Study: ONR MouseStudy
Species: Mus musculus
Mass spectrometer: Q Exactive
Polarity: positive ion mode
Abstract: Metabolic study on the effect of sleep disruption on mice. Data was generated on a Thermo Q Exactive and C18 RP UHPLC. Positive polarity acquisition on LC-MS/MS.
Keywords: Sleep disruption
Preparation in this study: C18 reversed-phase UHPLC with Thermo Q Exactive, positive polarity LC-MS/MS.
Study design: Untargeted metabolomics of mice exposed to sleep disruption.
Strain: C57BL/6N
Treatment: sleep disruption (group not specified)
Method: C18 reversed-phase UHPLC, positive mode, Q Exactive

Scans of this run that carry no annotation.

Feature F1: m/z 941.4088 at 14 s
95.0491:13 113.0592:9 125.0594:10 137.0596:12 181.0854:30 193.0859:32 199.0963:9 211.0961:11 229.1065:21 237.1114:54 255.1230:25 273.1334:12 309.1535:100 310.1553:10

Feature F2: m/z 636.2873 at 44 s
70.0655:7 126.0547:4 139.0293:4 166.0864:4 294.3483:4 430.2044:100 431.2070:22 615.1057:4 636.2863:92

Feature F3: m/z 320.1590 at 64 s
60.0560:24 70.0653:49 72.0809:29 84.0808:55 86.0967:31 116.0706:24 134.0815:9 137.0231:18 139.0384:10 236.1388:17 302.1011:19 303.0965:10 303.1331:17 320.1569:100

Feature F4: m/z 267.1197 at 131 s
70.0655:1 72.0813:1 79.0546:1 81.0702:1 84.0809:2 86.0966:1 95.0859:1 121.0648:2 121.1010:1 167.1066:1 220.1332:1 248.1274:1 249.1069:1 267.1201:100

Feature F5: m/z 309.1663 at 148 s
69.0702:13 70.0654:10 81.0700:13 84.0809:17 86.0963:8 93.0698:9 95.0855:10 107.0492:8 107.0852:8 133.1011:8 155.0703:8 159.1168:8 291.1923:8 309.1668:100

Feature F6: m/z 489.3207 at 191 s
81.0700:68 95.0854:74 105.0698:72 107.0854:80 119.0854:100 121.1013:85 133.1014:92 145.1012:87 157.1013:68 159.1170:92 173.1323:74 185.1321:77 189.1270:73 489.3168:67

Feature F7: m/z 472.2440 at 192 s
124.0756:5 168.0655:6 180.1019:100 181.1054:10 303.1696:22 304.1727:4 347.1602:28 348.1641:6 472.2432:3

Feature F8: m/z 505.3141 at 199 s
89.0597:83 95.0855:66 105.0698:52 107.0854:57 119.0855:82 121.1011:55 133.1011:65 145.1010:74 147.1168:53 159.1168:100 161.1326:75 173.1324:94 185.1323:58 189.1271:60

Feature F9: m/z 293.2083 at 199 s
81.0701:57 93.0700:38 95.0492:48 95.0855:57 101.0596:36 107.0855:49 109.1010:35 121.1012:34 147.1169:36 151.1116:58 168.1019:34 247.1694:34 275.1999:100 276.2008:37

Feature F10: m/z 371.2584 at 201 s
81.0699:12 93.0699:12 95.0854:20 121.1011:12 145.1011:14 147.1167:11 157.1011:16 159.1168:14 211.1481:15 335.2367:19 353.1776:19 353.2472:100 354.2505:27 371.2539:52

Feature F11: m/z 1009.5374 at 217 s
335.2362:9 353.2472:45 354.2524:11 355.2630:91 356.2662:18 371.2579:100 372.2620:21 373.2736:82 374.2781:15 406.2957:9 408.3083:12 424.3055:88 425.3093:20 504.2619:17

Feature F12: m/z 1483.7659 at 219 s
213.1633:2 241.1947:2 245.1534:2 313.2148:2 319.2417:2 337.2517:4 355.2629:100 356.2661:24 373.2733:84 374.2766:21 391.2839:4 408.3102:15 409.3137:3 426.3210:3

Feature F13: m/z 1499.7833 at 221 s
213.1640:2 241.1948:2 313.2140:2 337.2515:4 355.2632:100 356.2664:15 373.2737:84 374.2772:13 391.2845:3 408.3105:13 426.3209:3 506.2754:2

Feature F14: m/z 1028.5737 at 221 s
159.1177:2 313.2159:2 319.2413:3 337.2515:6 355.2632:100 356.2663:25 373.2737:92 374.2773:20 391.2818:5 408.3106:15 409.3165:3 426.3210:3 506.2763:3

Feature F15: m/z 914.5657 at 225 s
147.1167:2 159.1166:4 213.1646:3 245.1537:2 247.1693:4 261.1847:3 337.2515:5 355.2632:56 356.2664:14 371.2573:2 373.2737:100 374.2771:24 391.2839:4 408.3109:7

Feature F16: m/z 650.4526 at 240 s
112.0756:3 168.0806:6 186.0912:100 187.0948:11 412.3161:2 430.3316:2 448.3423:4 465.3693:2 517.3972:6 650.4534:15

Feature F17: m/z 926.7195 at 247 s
70.0654:4 72.0810:15 86.0963:3 112.0754:15 112.1118:3 114.0916:3 311.2363:2 337.2504:3 394.3101:4 412.3226:14 430.3308:22 448.3420:100 449.3459:24 926.7112:17

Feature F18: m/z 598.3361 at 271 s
146.0600:18 162.0549:100 163.0584:9 180.1018:30 181.1051:5 190.0497:44 191.0532:4 208.0604:78 209.0637:8 355.2631:4

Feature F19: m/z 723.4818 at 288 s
277.2152:2 335.2188:100 336.2214:17 411.2503:44 412.2534:10

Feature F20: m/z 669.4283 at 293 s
67.0546:3 83.0853:2 95.0853:2 109.1014:3 121.1011:2 135.1172:2 217.0800:10 335.2188:32 336.2236:7 337.2337:6 355.2456:6 357.1573:3 357.2014:100 358.2043:19
